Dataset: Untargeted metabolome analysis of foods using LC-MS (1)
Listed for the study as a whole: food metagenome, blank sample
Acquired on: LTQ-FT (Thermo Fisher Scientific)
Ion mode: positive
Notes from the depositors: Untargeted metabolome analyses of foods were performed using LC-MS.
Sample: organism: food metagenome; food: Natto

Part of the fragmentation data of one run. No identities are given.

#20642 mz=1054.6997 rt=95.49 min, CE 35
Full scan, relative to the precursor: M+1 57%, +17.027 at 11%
637.630 14
697.358 16
705.586 29
719.475 97
729.433 14
879.768 10
897.478 16
925.745 12
943.684 14
992.734 47
1020.755 22
1028.649 9
1037.839 24
1038.672 100

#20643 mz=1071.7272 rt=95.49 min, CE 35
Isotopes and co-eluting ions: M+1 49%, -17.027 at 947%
560.361 17
561.381 15
719.561 63
720.516 49
800.466 15
832.866 14
857.436 16
906.716 13
912.490 27
968.707 12
1007.750 68
1035.896 20
1043.823 14
1053.610 100

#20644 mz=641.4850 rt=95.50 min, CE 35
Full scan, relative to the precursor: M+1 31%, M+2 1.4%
390.390 4
412.385 9
426.240 42
440.322 100
454.305 26
457.305 15
483.715 4
501.524 9
510.151 5
563.136 5
605.436 6
622.440 10
623.526 17
624.518 4

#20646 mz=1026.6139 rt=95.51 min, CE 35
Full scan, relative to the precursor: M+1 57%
554.435 6
568.265 10
572.276 8
586.229 7
667.299 10
685.318 12
703.386 100
867.302 9
877.591 7
895.495 17
913.050 8
913.670 13
1008.024 10
1008.696 45

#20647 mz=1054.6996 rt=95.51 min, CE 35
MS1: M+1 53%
475.152 14
584.276 15
686.220 11
701.437 17
705.583 32
719.370 78
812.465 21
825.913 14
897.314 19
925.491 31
943.491 30
992.620 48
1020.775 12
1038.586 100

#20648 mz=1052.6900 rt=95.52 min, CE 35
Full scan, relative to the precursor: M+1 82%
437.139 11
552.421 27
594.305 16
598.423 71
661.240 16
665.269 12
685.388 19
686.628 13
693.215 9
697.333 18
814.461 11
1016.633 22
1034.091 16
1034.697 100

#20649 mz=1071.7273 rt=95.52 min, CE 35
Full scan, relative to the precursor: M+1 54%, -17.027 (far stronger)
694.595 13
707.568 19
719.474 39
720.614 17
729.835 15
843.630 26
940.628 14
956.678 33
959.754 19
989.340 13
1007.634 58
1035.665 19
1043.385 18
1053.635 100

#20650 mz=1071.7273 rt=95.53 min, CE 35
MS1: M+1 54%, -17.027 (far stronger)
707.510 26
720.179 21
721.553 24
756.509 23
814.292 14
828.423 100
829.304 33
922.346 16
941.675 40
959.528 43
973.537 13
1000.595 18
1008.736 32
1054.666 67

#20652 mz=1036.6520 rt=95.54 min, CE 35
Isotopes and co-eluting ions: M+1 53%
441.273 11
465.136 9
549.989 6
554.372 6
578.205 34
596.156 7
667.506 8
677.383 55
685.435 100
695.315 6
792.213 12
905.305 29
923.442 11
1018.463 50

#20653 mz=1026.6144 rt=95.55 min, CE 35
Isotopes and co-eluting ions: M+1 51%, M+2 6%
455.244 6
459.241 7
572.365 8
586.148 8
667.384 11
685.455 19
703.460 100
798.400 7
849.448 6
877.523 10
895.429 21
913.440 20
1008.037 10
1008.703 53

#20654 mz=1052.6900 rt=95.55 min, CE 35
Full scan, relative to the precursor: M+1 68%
441.306 9
552.268 6
598.517 23
665.358 13
685.480 35
686.442 13
693.558 6
697.514 11
778.108 7
810.595 8
814.372 20
921.465 16
1033.688 7
1034.634 100

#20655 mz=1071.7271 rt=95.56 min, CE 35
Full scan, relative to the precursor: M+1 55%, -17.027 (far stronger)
376.385 26
475.128 20
594.631 45
699.550 26
707.453 28
720.440 100
721.751 19
756.559 18
766.464 17
828.807 36
899.375 31
923.641 33
1008.852 31
1054.651 46

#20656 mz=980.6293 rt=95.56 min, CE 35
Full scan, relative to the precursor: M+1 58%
413.298 7
455.234 5
526.352 9
568.376 10
621.453 7
639.438 18
657.494 100
685.443 38
736.466 9
752.535 11
821.402 17
849.363 31
867.522 23
962.652 79

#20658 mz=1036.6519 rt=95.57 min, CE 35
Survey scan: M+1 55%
441.262 11
465.290 11
550.120 6
578.204 35
596.310 8
667.499 8
677.327 56
685.438 100
695.396 8
792.225 9
877.447 6
905.339 25
923.500 9
1018.475 43

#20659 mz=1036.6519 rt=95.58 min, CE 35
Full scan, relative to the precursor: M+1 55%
441.364 10
465.178 11
578.287 35
596.364 8
667.600 10
677.284 58
678.395 11
685.436 100
686.462 16
792.230 13
905.372 29
923.368 8
1018.540 42
1019.655 8

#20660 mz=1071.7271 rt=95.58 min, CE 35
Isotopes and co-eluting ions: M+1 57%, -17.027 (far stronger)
594.901 15
707.642 22
719.896 24
720.657 32
721.396 46
731.631 13
756.666 17
828.481 100
941.726 13
959.633 60
974.572 14
1008.696 23
1044.403 11
1054.651 76

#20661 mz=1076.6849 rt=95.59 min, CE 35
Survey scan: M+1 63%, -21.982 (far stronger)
391.311 3
463.303 11
481.318 2
594.591 8
707.540 68
760.730 6
814.497 2
832.498 100
850.729 3
878.554 4
945.714 2
963.732 33
1058.743 9

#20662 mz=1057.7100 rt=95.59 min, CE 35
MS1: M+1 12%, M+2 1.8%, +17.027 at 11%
576.625 16
699.256 13
707.524 40
719.524 10
720.428 11
742.732 23
795.277 9
814.599 100
829.116 8
945.795 22
986.704 8
993.541 13
1022.030 12
1030.649 10

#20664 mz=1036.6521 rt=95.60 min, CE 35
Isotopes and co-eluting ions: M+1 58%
441.294 9
465.031 11
554.421 9
578.307 27
596.240 7
667.538 8
677.294 63
685.422 100
695.261 7
792.386 13
877.534 6
905.294 31
923.389 10
1018.468 41

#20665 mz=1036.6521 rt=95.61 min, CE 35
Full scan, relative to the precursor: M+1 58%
441.108 19
465.110 17
578.195 28
579.240 50
668.168 19
677.291 47
678.401 81
685.393 93
686.385 100
905.584 32
906.493 41
924.416 24
1018.860 36
1019.636 50

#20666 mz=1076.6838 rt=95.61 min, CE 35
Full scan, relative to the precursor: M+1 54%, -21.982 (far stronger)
391.417 3
463.376 12
481.387 2
594.499 9
707.539 65
760.688 7
831.482 5
832.498 100
850.585 2
878.633 4
945.730 3
963.628 30
1058.741 10

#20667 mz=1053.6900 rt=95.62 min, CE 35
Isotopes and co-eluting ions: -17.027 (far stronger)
484.432 30
497.498 19
598.348 18
599.473 35
670.479 14
687.472 16
708.190 28
815.671 32
903.572 22
921.426 19
924.791 16
954.645 24
1034.755 33
1035.751 100

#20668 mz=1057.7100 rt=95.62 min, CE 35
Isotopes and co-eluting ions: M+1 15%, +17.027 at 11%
463.394 9
707.533 61
719.399 24
720.469 29
742.463 9
814.502 100
832.662 8
926.559 8
944.359 15
945.666 33
986.702 23
993.557 9
1039.593 40
1040.800 11

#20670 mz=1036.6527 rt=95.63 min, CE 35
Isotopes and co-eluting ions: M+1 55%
441.396 10
465.177 12
578.197 34
596.315 13
667.385 9
677.333 60
678.377 15
685.384 100
686.476 22
792.376 10
905.373 26
906.436 11
1018.516 35
1019.515 15

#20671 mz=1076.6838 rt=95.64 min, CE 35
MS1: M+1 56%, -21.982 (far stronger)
391.326 2
463.374 11
481.408 2
594.491 8
707.543 60
760.662 6
832.534 100
850.720 2
878.660 3
945.680 2
963.269 8
963.874 20
1058.795 7

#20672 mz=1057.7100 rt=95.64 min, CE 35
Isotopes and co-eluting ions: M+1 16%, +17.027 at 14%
391.367 38
564.478 56
701.557 41
707.813 73
743.036 36
814.592 82
894.170 33
926.308 40
945.642 100
986.648 52
1022.871 53
1030.808 64
1039.249 66
1039.932 34

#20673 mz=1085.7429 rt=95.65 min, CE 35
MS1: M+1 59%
402.184 19
448.406 8
550.440 9
599.278 11
617.702 14
701.496 16
720.449 15
948.177 14
1049.357 11
1067.466 100
1068.286 82
1074.726 8

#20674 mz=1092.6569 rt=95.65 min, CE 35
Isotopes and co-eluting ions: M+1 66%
479.267 6
610.468 5
723.510 59
776.549 6
848.478 100
876.422 3
894.603 6
979.197 5
979.822 16
1028.698 13
1074.716 11

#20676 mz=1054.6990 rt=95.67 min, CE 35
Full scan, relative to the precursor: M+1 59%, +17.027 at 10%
409.284 56
553.283 66
596.728 46
685.529 41
687.319 63
806.409 66
809.673 33
826.789 35
829.445 24
864.494 31
922.581 26
923.476 96
1035.676 60
1036.744 100

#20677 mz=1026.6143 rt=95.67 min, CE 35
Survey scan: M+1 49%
456.268 13
569.113 17
572.227 17
573.385 13
685.182 14
686.390 22
703.512 57
704.509 94
783.334 16
799.530 19
868.328 20
896.545 26
914.753 18
1009.705 100

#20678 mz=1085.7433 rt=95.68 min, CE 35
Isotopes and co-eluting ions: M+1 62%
375.379 36
504.164 6
786.233 28
838.272 11
848.638 28
861.454 15
908.417 12
964.265 28
964.877 35
1049.481 51
1067.825 100
1068.557 29

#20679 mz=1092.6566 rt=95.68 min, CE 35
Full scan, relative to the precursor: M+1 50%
479.284 6
610.382 4
723.471 44
776.679 5
848.486 100
894.619 5
961.675 3
979.639 22
1028.678 11
1074.824 9

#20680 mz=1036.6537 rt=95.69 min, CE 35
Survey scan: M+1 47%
441.329 12
580.329 16
598.562 14
677.284 14
678.640 22
679.446 12
685.292 24
686.474 24
687.560 22
697.434 11
794.561 10
907.441 22
925.581 12
1020.612 100

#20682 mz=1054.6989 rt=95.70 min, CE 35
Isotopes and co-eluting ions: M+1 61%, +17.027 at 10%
388.253 21
396.398 31
398.798 100
555.236 17
596.054 33
599.517 43
669.541 33
685.680 34
810.650 14
826.585 14
941.462 32
1025.603 52
1037.578 61

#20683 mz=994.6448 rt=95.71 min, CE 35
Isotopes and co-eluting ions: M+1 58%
441.308 12
536.298 8
554.360 19
635.416 6
653.374 11
667.429 10
685.441 100
750.372 5
766.632 9
835.464 12
863.441 19
881.502 19
976.053 5
976.655 42

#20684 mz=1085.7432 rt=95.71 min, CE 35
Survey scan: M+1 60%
329.228 10
371.420 4
401.224 17
478.367 8
740.608 12
769.319 3
778.923 23
804.339 9
860.619 9
935.855 7
954.857 5
964.562 8
1068.144 100

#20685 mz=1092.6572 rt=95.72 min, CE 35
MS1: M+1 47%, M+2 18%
479.368 4
610.476 3
723.459 58
776.558 6
848.504 100
876.513 3
894.625 5
961.639 2
979.537 25
1028.739 12
1074.581 11

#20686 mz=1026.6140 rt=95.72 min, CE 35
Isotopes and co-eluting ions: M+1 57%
441.284 9
459.216 10
568.170 10
572.305 9
686.322 13
703.385 100
704.410 71
878.591 9
895.378 11
896.420 16
913.354 11
914.491 14
1008.742 39
1009.598 68

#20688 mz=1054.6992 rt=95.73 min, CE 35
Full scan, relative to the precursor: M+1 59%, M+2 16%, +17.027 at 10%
441.181 43
443.396 39
469.296 41
596.573 31
685.384 100
694.616 63
695.449 45
797.772 36
823.336 34
826.655 35
878.372 42
923.902 69
990.495 29
1035.839 74

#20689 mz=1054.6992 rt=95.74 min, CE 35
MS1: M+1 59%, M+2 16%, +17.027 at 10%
441.338 9
483.129 8
632.325 4
685.375 100
686.369 26
687.641 4
695.106 67
718.710 17
733.314 4
798.543 11
877.353 8
923.294 27
1036.975 30
1037.841 10

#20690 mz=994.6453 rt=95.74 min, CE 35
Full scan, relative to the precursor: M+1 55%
423.034 6
441.403 9
536.294 10
554.299 20
635.369 6
653.501 7
667.357 11
685.472 100
750.354 5
766.422 9
835.423 14
863.621 14
881.492 23
976.642 49

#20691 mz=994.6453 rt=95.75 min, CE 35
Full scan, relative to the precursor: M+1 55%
441.256 12
536.311 7
554.302 19
653.366 9
667.380 14
685.422 100
686.542 16
766.361 7
835.431 11
863.466 16
864.518 5
881.452 15
976.542 49
977.754 13

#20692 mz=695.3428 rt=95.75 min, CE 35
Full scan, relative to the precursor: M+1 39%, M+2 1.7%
243.068 2
253.080 3
271.047 100
313.227 2
371.301 2
379.154 3
533.504 2
596.293 12
659.509 4
677.272 13

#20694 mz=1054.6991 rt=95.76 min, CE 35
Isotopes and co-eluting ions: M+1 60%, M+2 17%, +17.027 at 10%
441.378 13
483.118 4
515.353 5
596.200 19
685.424 100
686.480 21
695.307 53
792.304 6
795.072 4
810.083 6
923.590 34
928.005 5
1036.541 24
1037.582 24

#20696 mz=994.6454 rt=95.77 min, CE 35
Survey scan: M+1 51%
441.241 12
536.189 8
554.298 17
653.307 9
667.437 10
685.417 100
686.512 18
766.453 6
835.433 13
863.462 16
864.461 7
881.456 18
976.558 46
977.688 13

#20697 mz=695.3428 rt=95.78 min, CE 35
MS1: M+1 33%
215.148 2
243.090 3
271.122 100
483.217 2
533.358 5
596.386 5
659.258 6
677.264 4

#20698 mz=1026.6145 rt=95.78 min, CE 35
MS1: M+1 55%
554.217 8
568.274 7
569.073 7
587.675 6
686.388 14
703.422 44
704.538 100
783.452 7
850.412 7
878.540 7
896.518 18
914.531 25
1008.721 19
1009.658 60

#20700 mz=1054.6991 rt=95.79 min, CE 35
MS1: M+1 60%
441.100 5
459.179 7
481.745 10
554.209 11
667.472 6
685.466 100
695.530 47
820.798 7
922.633 15
923.775 20
957.869 8
977.904 7
1036.512 28
1037.491 33

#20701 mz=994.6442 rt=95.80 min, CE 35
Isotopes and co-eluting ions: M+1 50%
441.266 12
536.212 8
554.303 16
653.364 7
667.424 9
685.408 100
686.431 29
766.489 7
835.420 12
863.489 18
864.525 5
881.365 20
976.571 43
977.580 17

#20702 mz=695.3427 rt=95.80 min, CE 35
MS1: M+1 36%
243.166 4
271.034 100
379.139 2
533.333 3
596.210 3
659.358 2
677.343 9

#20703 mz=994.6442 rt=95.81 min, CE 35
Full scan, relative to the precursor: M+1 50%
441.277 11
554.343 16
555.391 14
654.401 10
668.451 12
685.620 61
686.512 100
687.530 16
767.468 11
836.537 16
864.475 28
882.486 19
977.564 70
978.566 17

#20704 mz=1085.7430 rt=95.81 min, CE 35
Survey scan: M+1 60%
487.063 9
588.910 7
618.194 12
620.542 24
632.370 10
721.692 7
749.412 15
816.714 26
872.758 11
973.730 19
978.864 20
1008.010 19
1050.781 13
1068.987 100

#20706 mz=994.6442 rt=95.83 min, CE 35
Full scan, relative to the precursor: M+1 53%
441.258 10
554.351 13
555.341 16
654.260 11
668.391 14
685.557 60
686.474 100
687.477 17
767.464 9
836.479 15
864.469 21
882.496 22
977.543 68
978.545 22

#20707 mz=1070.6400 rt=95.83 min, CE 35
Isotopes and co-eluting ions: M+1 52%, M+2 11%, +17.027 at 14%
475.358 16
588.334 6
630.263 8
693.491 9
701.136 8
719.431 92
729.468 7
826.399 14
842.446 16
911.531 11
939.533 38
957.607 22
1006.791 53
1052.574 100

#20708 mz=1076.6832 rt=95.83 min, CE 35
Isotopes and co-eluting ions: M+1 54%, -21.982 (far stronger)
463.313 18
481.452 3
594.470 9
595.469 5
707.544 77
708.575 26
760.640 5
761.743 4
832.516 100
833.575 48
963.661 27
964.772 20
1058.769 9
1059.716 7

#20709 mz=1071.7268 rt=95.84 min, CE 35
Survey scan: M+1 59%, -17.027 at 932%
591.173 29
610.781 35
721.607 39
722.489 37
742.528 19
829.373 25
923.928 29
942.093 74
960.615 49
1007.576 47
1009.576 38
1037.522 20
1055.014 50
1055.645 100

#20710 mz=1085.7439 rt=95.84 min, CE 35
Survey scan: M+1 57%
394.473 8
564.165 31
582.220 7
594.605 24
735.696 82
743.365 55
749.853 27
814.457 13
843.018 14
955.596 66
964.756 26
969.896 20
1068.539 100

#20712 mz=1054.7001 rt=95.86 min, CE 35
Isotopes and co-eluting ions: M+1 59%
588.259 22
619.398 11
705.336 32
715.198 25
719.376 54
784.327 11
835.490 14
909.075 18
925.331 20
943.509 23
974.731 15
992.658 46
1028.627 13
1038.614 100

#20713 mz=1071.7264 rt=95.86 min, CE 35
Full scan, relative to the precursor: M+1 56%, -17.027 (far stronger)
475.021 9
630.461 9
694.497 7
702.484 9
712.367 9
719.389 25
720.479 54
813.274 8
843.757 10
940.531 20
958.621 21
1007.141 12
1007.793 46
1053.633 100

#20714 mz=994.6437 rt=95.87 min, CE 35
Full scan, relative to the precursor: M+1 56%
441.226 9
554.239 13
555.292 16
668.465 11
685.422 54
686.464 100
687.532 8
767.493 8
836.348 12
864.448 25
881.845 8
882.565 16
977.564 71
978.684 12

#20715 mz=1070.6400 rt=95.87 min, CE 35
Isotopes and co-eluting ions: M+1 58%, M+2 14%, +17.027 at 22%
475.170 19
630.242 14
701.589 15
719.377 100
729.598 15
826.467 14
844.555 14
911.324 18
939.570 43
957.469 30
988.793 21
1006.635 51
1034.578 17
1052.538 92

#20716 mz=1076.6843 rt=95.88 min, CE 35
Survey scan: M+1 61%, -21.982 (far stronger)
463.405 26
464.446 4
594.514 7
595.565 7
707.542 63
708.615 51
760.579 7
761.705 6
832.562 100
833.547 96
850.491 3
963.680 29
964.673 30
1059.944 15

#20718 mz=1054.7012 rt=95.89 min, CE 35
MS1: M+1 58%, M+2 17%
588.397 8
679.674 9
685.334 10
701.533 10
715.449 14
719.489 55
844.550 12
925.468 16
943.321 10
943.922 10
971.623 10
992.509 32
1028.458 9
1038.517 100

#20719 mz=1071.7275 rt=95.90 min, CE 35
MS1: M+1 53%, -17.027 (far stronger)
475.513 20
524.582 18
702.401 20
712.325 15
719.533 56
720.406 100
730.538 19
827.065 18
940.458 64
956.546 19
958.735 26
1007.726 100
1035.552 16
1053.491 98

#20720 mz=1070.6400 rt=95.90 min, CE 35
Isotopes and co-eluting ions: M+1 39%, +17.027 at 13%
475.260 15
612.096 10
630.463 14
701.438 15
711.531 12
719.488 100
826.405 11
842.542 25
911.564 13
939.635 18
957.464 17
988.757 20
1006.521 42
1052.614 60

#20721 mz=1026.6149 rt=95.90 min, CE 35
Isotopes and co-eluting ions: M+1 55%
554.294 10
568.067 15
586.246 8
667.422 11
685.511 19
703.402 100
764.282 7
798.660 9
867.434 9
877.297 8
895.387 13
1007.600 25
1008.303 35
1008.907 26

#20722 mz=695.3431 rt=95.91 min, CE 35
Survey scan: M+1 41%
197.911 2
243.054 4
271.045 100
272.034 28
313.306 3
483.182 4
533.426 2
534.362 3
596.302 10
597.359 3
659.270 2
660.350 5
677.462 9
678.478 5

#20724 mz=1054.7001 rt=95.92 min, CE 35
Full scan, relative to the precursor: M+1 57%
440.959 9
655.316 9
701.370 24
705.565 15
719.482 58
830.207 10
844.323 9
858.475 9
897.714 12
925.459 11
943.487 9
992.638 19
1020.403 23
1038.463 100

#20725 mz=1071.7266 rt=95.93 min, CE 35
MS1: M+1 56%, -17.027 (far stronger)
524.482 13
631.494 12
712.458 13
719.340 44
720.466 79
843.343 12
922.277 18
940.584 42
956.530 16
958.743 26
1007.532 82
1035.426 13
1052.980 34
1053.752 100

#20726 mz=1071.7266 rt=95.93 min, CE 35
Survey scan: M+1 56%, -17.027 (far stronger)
360.302 18
501.238 15
606.252 13
613.132 13
703.473 14
720.322 65
721.403 46
828.509 28
846.214 22
941.681 51
959.686 18
1008.850 39
1054.139 49
1054.811 100

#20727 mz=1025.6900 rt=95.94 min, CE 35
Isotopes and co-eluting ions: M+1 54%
443.490 4
488.523 5
611.637 6
665.549 4
679.453 4
680.339 4
686.905 5
687.707 4
698.388 14
797.249 6
812.979 5
912.292 5
1006.616 18
1007.728 100

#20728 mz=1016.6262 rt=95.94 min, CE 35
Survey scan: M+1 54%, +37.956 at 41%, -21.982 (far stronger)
391.470 5
463.323 25
481.360 4
594.553 15
700.590 13
707.532 80
772.535 100
790.523 4
873.790 5
903.665 46
918.713 6
944.703 18
988.664 12
998.690 13

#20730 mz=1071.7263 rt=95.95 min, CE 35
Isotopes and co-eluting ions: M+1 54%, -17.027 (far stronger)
475.351 28
596.213 23
703.452 25
720.305 73
721.538 100
828.585 30
941.747 25
957.626 29
959.420 62
990.326 33
1008.765 68
1044.720 36
1054.146 41
1054.781 78

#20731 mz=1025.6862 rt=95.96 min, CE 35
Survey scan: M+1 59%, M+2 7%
567.589 8
584.284 13
585.829 12
666.069 7
684.622 9
688.567 23
697.604 9
780.036 12
847.261 7
876.161 7
910.628 7
912.562 8
1006.510 7
1007.580 100

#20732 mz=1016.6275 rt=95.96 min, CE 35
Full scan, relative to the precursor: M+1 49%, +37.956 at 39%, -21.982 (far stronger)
391.381 7
463.393 18
481.475 4
594.505 17
629.589 5
700.584 12
707.606 83
772.561 100
790.635 7
873.763 4
903.647 38
944.711 23
988.667 11
998.717 13

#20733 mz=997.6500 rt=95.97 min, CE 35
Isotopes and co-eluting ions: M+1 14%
442.330 11
555.305 14
556.335 14
669.462 12
685.400 27
686.406 77
687.505 100
688.575 20
837.438 18
865.539 22
866.583 12
883.493 18
978.620 51
979.612 29

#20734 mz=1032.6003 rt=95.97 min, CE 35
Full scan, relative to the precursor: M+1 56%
479.378 11
592.404 5
610.475 6
716.594 14
723.498 58
724.537 4
788.487 100
917.843 4
919.574 30
933.638 5
934.675 5
960.645 18
1004.627 10
1014.840 16

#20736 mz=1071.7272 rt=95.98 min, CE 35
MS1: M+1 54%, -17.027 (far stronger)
606.482 16
631.539 30
719.143 41
721.149 42
730.694 18
844.425 24
869.248 13
876.531 19
941.646 16
959.657 34
990.825 29
1008.366 58
1036.476 34
1054.563 100

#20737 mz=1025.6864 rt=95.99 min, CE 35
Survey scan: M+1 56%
511.088 13
638.290 6
666.334 13
669.569 6
683.871 7
687.668 36
688.429 6
698.133 7
779.188 22
799.428 9
852.990 9
911.634 8
1006.511 8
1007.641 100

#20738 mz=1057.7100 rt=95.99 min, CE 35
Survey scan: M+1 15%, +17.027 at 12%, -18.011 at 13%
581.396 37
589.077 33
599.612 36
702.638 57
706.568 66
719.683 94
720.477 80
779.976 26
897.325 33
944.132 39
993.210 49
993.923 100
1011.177 26
1039.337 65

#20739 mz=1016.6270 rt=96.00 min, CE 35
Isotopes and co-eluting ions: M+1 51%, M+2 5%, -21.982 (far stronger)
391.400 7
463.319 22
594.535 15
674.626 5
700.578 16
707.539 87
772.541 100
790.538 5
873.764 4
903.723 46
918.781 5
944.707 24
988.796 15
998.733 12

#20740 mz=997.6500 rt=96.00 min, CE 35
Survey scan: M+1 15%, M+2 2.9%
441.172 10
554.325 10
555.391 16
556.388 13
668.536 12
685.475 26
686.444 69
687.446 100
688.553 11
837.300 16
865.461 29
883.547 34
978.613 81
979.662 10

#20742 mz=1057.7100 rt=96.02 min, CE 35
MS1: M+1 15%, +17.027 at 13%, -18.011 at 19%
579.032 11
581.287 21
587.640 9
698.595 12
701.733 16
716.537 14
719.455 35
720.324 58
742.427 10
926.152 44
941.056 10
993.491 23
1039.409 100
1040.021 41

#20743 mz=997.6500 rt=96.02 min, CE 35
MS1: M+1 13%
442.226 11
555.304 21
556.367 16
668.451 15
669.472 11
685.537 31
686.508 78
687.468 100
688.552 13
837.403 20
865.419 37
883.522 32
978.582 96
979.535 23

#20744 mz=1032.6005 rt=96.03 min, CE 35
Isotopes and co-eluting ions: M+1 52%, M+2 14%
479.297 9
610.481 11
645.532 3
691.527 3
716.585 13
723.509 60
788.478 100
806.573 3
889.594 4
919.661 32
934.762 5
960.604 20
1004.777 17
1014.582 13

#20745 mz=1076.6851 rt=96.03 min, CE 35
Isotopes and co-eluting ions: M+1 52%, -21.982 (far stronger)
391.433 4
463.384 10
481.512 3
594.518 7
707.589 72
760.623 8
832.518 100
850.875 2
860.558 4
878.422 4
945.662 3
963.703 34
1058.877 8

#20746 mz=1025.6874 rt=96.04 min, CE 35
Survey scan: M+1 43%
455.057 14
459.444 17
554.244 21
568.270 23
586.102 19
685.466 32
703.395 100
782.401 12
798.646 26
877.510 21
895.520 20
913.577 33
981.373 19
1008.680 71

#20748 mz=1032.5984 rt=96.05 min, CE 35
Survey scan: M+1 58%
479.361 11
610.290 6
690.540 4
707.681 5
716.603 14
723.454 67
788.466 100
806.611 5
919.582 45
934.530 4
944.651 5
960.783 16
1004.740 23
1014.703 14

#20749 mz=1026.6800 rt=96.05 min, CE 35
568.354 6
572.373 11
586.402 6
667.353 9
685.363 16
703.456 100
782.312 5
798.561 6
867.410 8
895.397 17
910.997 5
913.511 17
1008.040 8
1008.689 48

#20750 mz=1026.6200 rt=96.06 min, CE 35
455.206 11
459.298 15
554.401 9
568.244 16
572.414 12
685.561 16
688.025 18
703.454 100
867.324 11
877.637 9
895.484 20
913.666 13
1007.703 17
1008.608 82

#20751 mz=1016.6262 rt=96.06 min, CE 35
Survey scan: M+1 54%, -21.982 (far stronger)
463.336 26
464.367 14
594.503 17
700.529 17
701.593 17
707.496 62
708.600 52
772.534 79
773.516 100
903.669 27
904.671 50
945.638 29
989.827 15
999.772 15
